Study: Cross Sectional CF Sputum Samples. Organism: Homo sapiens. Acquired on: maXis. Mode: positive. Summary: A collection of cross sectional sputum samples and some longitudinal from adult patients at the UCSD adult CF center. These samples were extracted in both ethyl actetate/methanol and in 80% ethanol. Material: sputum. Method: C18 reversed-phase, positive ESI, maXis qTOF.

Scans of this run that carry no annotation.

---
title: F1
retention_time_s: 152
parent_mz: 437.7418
msms:
  84.083: 16
  127.086: 61
  129.103: 48
  130.106: 16
  134.997: 17
  147.077: 23
  155.080: 100
  195.113: 22
  244.129: 21
  252.134: 21
  253.132: 16
  274.111: 15
  283.181: 19
  327.131: 17
  337.158: 19
  360.703: 28
  380.232: 15
  381.225: 18

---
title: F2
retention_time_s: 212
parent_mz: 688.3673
msms:
  203.140: 28
  215.137: 21
  229.153: 27
  244.097: 19
  244.130: 25
  372.149: 58
  374.159: 22
  457.241: 19
  458.202: 26
  468.206: 23
  485.236: 100
  486.233: 31
  543.300: 19
  556.274: 74
  557.278: 25
  686.357: 21
  686.428: 21
  688.369: 50

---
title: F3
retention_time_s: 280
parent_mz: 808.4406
msms:
  113.070: 14
  135.002: 13
  229.153: 100
  230.162: 30
  243.166: 13
  248.035: 15
  257.128: 25
  263.125: 15
  356.196: 14
  429.306: 12
  452.651: 13
  489.222: 13
  556.792: 13
  567.254: 12
  591.237: 12
  644.333: 13
  680.369: 16
  694.896: 12

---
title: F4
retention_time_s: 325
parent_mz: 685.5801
msms:
  53.078: 6
  113.076: 6
  142.121: 7
  213.158: 6
  218.129: 6
  235.115: 6
  240.051: 6
  240.232: 100
  241.237: 38
  242.234: 7
  262.217: 12
  302.136: 6
  319.101: 6
  343.297: 25
  344.297: 9
  365.275: 20
  366.279: 17
  542.281: 6

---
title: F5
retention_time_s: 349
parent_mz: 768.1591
msms:
  96.917: 19
  106.916: 21
  120.083: 21
  187.143: 100
  188.148: 47
  189.126: 28
  215.138: 72
  217.146: 18
  337.107: 21
  343.082: 23
  400.926: 17
  402.882: 21
  405.180: 18
  485.325: 21
  510.940: 19
  548.790: 18
  565.985: 20
  588.846: 18

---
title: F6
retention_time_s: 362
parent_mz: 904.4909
msms:
  120.081: 13
  195.107: 12
  201.131: 15
  209.079: 13
  214.070: 12
  229.127: 14
  272.924: 14
  386.916: 13
  393.298: 35
  394.316: 17
  394.381: 13
  409.276: 12
  431.205: 27
  437.194: 21
  490.288: 100
  491.290: 13
  632.355: 12
  814.048: 12

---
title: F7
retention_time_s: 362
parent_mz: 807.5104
msms:
  126.055: 8
  133.084: 4
  184.072: 4
  216.099: 4
  244.105: 4
  249.182: 4
  288.003: 4
  290.248: 6
  325.177: 6
  335.301: 14
  349.315: 4
  352.797: 4
  393.309: 100
  394.312: 28
  395.307: 7
  437.193: 9
  530.879: 4
  685.151: 5

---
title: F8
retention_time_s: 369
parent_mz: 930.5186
msms:
  104.104: 13
  140.065: 11
  147.077: 16
  228.141: 11
  245.200: 12
  328.109: 11
  341.142: 12
  342.157: 11
  358.171: 81
  359.174: 24
  437.190: 35
  454.764: 13
  515.827: 13
  516.304: 100
  518.312: 12
  518.343: 21
  520.252: 12
  616.208: 12

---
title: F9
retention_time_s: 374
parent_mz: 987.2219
msms:
  147.118: 11
  164.192: 10
  284.194: 10
  314.132: 9
  324.110: 10
  337.275: 15
  340.165: 10
  341.147: 18
  358.173: 100
  358.222: 15
  359.170: 36
  438.187: 14
  471.263: 14
  472.265: 13
  516.316: 12
  919.533: 10
  921.985: 12
  922.024: 15

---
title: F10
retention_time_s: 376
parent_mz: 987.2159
msms:
  231.111: 8
  244.093: 12
  272.175: 8
  342.163: 8
  358.172: 100
  359.172: 19
  426.242: 8
  437.191: 11
  450.146: 8
  471.088: 7
  471.253: 10
  522.266: 7
  524.477: 9
  561.285: 8
  619.286: 9
  689.973: 7
  699.362: 7
  923.029: 10

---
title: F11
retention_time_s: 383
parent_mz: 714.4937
msms:
  107.087: 9
  146.990: 7
  183.097: 7
  208.250: 7
  252.264: 12
  282.278: 100
  282.337: 7
  282.802: 7
  283.282: 14
  300.290: 11
  383.129: 7
  431.082: 7
  437.204: 8
  483.072: 7
  520.343: 7
  542.322: 12
  543.327: 8
  573.087: 7

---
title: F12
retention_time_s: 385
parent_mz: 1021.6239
msms:
  146.987: 7
  184.073: 65
  218.243: 7
  311.126: 6
  361.269: 11
  501.200: 6
  502.296: 9
  503.316: 10
  520.337: 100
  521.341: 15
  522.354: 6
  542.318: 27
  543.330: 18
  544.338: 14
  545.351: 13
  566.425: 9
  610.291: 7
  611.323: 6

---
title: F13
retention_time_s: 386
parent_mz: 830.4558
msms:
  104.110: 10
  146.979: 22
  184.072: 31
  186.090: 11
  230.106: 10
  315.910: 12
  337.278: 12
  437.192: 17
  483.250: 54
  507.249: 40
  508.250: 19
  520.338: 23
  542.183: 14
  542.320: 69
  543.327: 25
  566.322: 100
  682.266: 10
  789.546: 11

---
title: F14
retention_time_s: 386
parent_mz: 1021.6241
msms:
  104.107: 15
  144.002: 13
  147.105: 12
  184.075: 56
  307.885: 10
  451.028: 12
  478.305: 14
  502.318: 13
  504.298: 11
  520.338: 59
  521.342: 19
  522.349: 20
  524.222: 11
  542.318: 100
  543.317: 18
  544.339: 80
  566.316: 15
  700.366: 10

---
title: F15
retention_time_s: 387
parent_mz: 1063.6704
msms:
  104.106: 13
  105.107: 14
  178.017: 14
  184.071: 84
  483.247: 20
  502.317: 14
  520.339: 71
  521.341: 37
  537.297: 15
  542.321: 100
  543.320: 24
  544.259: 15
  544.338: 54
  545.341: 25
  566.318: 26
  590.249: 14
  752.445: 14
  953.157: 15

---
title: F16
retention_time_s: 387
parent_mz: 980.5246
msms:
  87.102: 6
  258.135: 4
  383.253: 4
  437.221: 6
  500.278: 7
  502.297: 6
  507.247: 23
  508.257: 6
  520.341: 5
  542.324: 8
  543.328: 5
  564.790: 5
  566.318: 100
  567.322: 39
  590.434: 4
  618.342: 5
  671.278: 5
  924.500: 5

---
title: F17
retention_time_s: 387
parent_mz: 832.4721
msms:
  123.042: 11
  146.981: 22
  184.073: 100
  195.121: 12
  212.103: 12
  337.270: 20
  412.124: 12
  437.190: 16
  443.218: 11
  483.244: 26
  507.247: 42
  508.242: 11
  520.338: 28
  542.321: 82
  543.328: 14
  566.319: 46
  567.322: 44
  568.244: 11

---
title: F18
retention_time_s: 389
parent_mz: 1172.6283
msms:
  104.110: 10
  358.171: 100
  359.174: 46
  360.175: 14
  384.780: 17
  429.145: 11
  471.247: 11
  472.241: 13
  524.268: 12
  542.326: 33
  543.314: 12
  544.326: 21
  547.290: 10
  550.202: 13
  558.296: 11
  567.306: 10
  646.313: 11
  897.007: 12

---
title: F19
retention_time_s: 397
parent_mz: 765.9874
msms:
  104.109: 5
  188.143: 6
  198.088: 5
  313.272: 5
  331.669: 4
  341.990: 4
  459.239: 24
  460.248: 7
  485.754: 6
  496.341: 15
  515.305: 11
  518.321: 100
  519.324: 44
  520.324: 6
  521.329: 13
  625.510: 5
  762.981: 9
  763.966: 5

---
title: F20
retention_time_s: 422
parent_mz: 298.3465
msms:
  93.068: 12
  116.997: 12
  117.057: 15
  123.082: 13
  158.193: 41
  159.069: 100
  160.075: 12
  170.058: 13
  172.006: 12
  172.074: 35
  184.073: 43
  184.218: 13
  185.082: 19
  186.083: 14
  186.221: 31
  189.049: 14
  213.954: 13
  298.346: 70

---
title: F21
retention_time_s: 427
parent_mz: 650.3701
msms:
  107.004: 11
  142.939: 10
  149.964: 9
  184.024: 9
  240.115: 9
  310.338: 9
  313.051: 10
  317.168: 9
  337.095: 10
  338.115: 9
  339.155: 100
  340.159: 16
  357.170: 15
  359.186: 11
  363.174: 9
  477.232: 9
  517.331: 9
  551.966: 10

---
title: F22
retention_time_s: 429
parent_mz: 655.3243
msms:
  132.887: 13
  142.939: 18
  222.140: 9
  227.196: 10
  266.175: 10
  337.107: 11
  337.282: 10
  338.103: 18
  339.155: 100
  340.160: 40
  341.150: 15
  342.186: 11
  342.358: 10
  358.966: 11
  377.214: 11
  449.345: 10
  622.030: 10
  655.323: 10

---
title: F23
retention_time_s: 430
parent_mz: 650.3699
msms:
  96.880: 12
  142.941: 11
  149.128: 10
  160.950: 14
  195.054: 9
  279.090: 9
  317.173: 9
  322.309: 10
  338.109: 10
  339.157: 100
  340.160: 19
  357.171: 13
  357.217: 10
  367.334: 9
  377.204: 11
  390.180: 10
  411.188: 10
  525.206: 9

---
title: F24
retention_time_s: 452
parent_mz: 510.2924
msms:
  124.940: 18
  133.087: 12
  135.001: 10
  142.954: 9
  155.006: 10
  167.981: 23
  184.076: 11
  191.192: 10
  214.970: 9
  231.114: 10
  292.293: 9
  301.107: 9
  341.297: 17
  449.241: 100
  450.243: 10
  490.295: 9
  507.329: 13
  510.292: 36

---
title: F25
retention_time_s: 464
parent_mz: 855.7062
msms:
  99.036: 13
  184.074: 100
  185.069: 12
  198.860: 12
  329.079: 14
  343.216: 13
  344.218: 13
  353.257: 14
  359.196: 16
  427.232: 12
  454.721: 12
  503.201: 13
  544.288: 13
  558.288: 16
  706.229: 13
  723.524: 19
  775.373: 12
  852.533: 18

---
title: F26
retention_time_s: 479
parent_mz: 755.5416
msms:
  72.956: 6
  184.073: 20
  185.072: 5
  208.078: 7
  213.169: 5
  222.093: 5
  255.898: 6
  301.131: 6
  375.656: 5
  377.263: 30
  378.266: 6
  379.285: 6
  381.081: 6
  401.267: 100
  402.268: 35
  403.270: 9
  406.293: 5
  446.329: 5

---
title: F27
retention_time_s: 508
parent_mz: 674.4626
msms:
  149.058: 13
  163.111: 8
  184.074: 73
  219.174: 10
  267.123: 72
  268.122: 12
  323.184: 100
  324.187: 14
  349.214: 7
  415.174: 24
  433.186: 21
  434.189: 7
  435.191: 8
  471.237: 10
  489.256: 18
  527.300: 23
  528.299: 16
  545.310: 9

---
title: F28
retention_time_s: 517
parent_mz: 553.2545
msms:
  116.100: 9
  119.084: 10
  123.115: 10
  126.055: 9
  135.004: 11
  151.008: 10
  168.040: 11
  183.100: 12
  207.089: 8
  264.139: 9
  264.265: 12
  399.196: 8
  405.284: 11
  419.173: 13
  488.343: 8
  521.336: 10
  551.742: 7
  553.255: 100

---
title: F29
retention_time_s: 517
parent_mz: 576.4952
msms:
  72.990: 12
  104.102: 14
  110.032: 16
  121.092: 12
  151.045: 14
  184.094: 15
  196.072: 14
  219.172: 69
  220.178: 25
  264.266: 29
  292.304: 13
  298.307: 100
  299.309: 27
  299.356: 12
  309.012: 14
  316.316: 13
  415.310: 14
  576.499: 69

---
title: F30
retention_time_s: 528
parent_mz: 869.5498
msms:
  125.095: 8
  166.846: 10
  175.159: 9
  184.078: 12
  319.969: 8
  337.092: 8
  337.121: 18
  337.261: 8
  415.955: 8
  423.379: 9
  525.731: 9
  527.373: 8
  553.256: 100
  554.260: 57
  554.379: 9
  555.252: 12
  555.325: 8
  854.072: 7
